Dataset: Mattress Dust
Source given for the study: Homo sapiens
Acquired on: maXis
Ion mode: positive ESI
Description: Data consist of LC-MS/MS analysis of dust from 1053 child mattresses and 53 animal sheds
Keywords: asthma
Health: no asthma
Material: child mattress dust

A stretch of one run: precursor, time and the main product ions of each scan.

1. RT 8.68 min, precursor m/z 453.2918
133.087 7
166.087 5
177.112 6
333.188 9
369.294 7
370.300 13
371.304 8
372.302 5
450.287 5
453.291 100

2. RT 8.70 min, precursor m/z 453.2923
133.089 13
144.076 9
289.160 7
333.182 6
369.293 8
370.297 9
375.193 8
377.208 6
450.291 11
450.784 6
453.291 100

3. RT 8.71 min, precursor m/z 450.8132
133.085 4
156.076 4
333.190 7
369.296 100
370.298 18
371.300 6
377.214 5
428.270 4
437.241 4

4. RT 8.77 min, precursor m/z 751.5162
751.516 100

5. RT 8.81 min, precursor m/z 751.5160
553.265 5
751.516 100

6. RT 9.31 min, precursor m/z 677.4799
677.244 2
677.479 100

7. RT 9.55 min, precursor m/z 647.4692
647.467 100
647.877 5

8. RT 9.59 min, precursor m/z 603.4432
603.442 100

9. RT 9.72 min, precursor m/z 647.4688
647.467 100

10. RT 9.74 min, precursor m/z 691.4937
691.496 100

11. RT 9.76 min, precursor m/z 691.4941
691.494 100

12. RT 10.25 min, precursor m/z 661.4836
661.484 100

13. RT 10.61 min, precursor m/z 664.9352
133.084 9
144.079 10
166.092 7
177.113 9
664.935 100

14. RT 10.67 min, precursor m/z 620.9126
133.086 12
166.090 6
221.138 6
377.210 9
620.911 100

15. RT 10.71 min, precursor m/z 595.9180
102.069 57
133.085 100
135.101 42
144.077 50
166.093 81
177.112 78
188.101 51
221.135 73
289.159 42
377.215 48
419.233 52

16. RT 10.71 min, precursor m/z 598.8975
133.087 19
144.078 7
377.214 14
421.240 10
598.895 100

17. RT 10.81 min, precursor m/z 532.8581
133.086 15
144.079 11
532.858 100

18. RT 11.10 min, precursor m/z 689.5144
689.515 100

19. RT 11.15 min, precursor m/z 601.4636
601.464 100
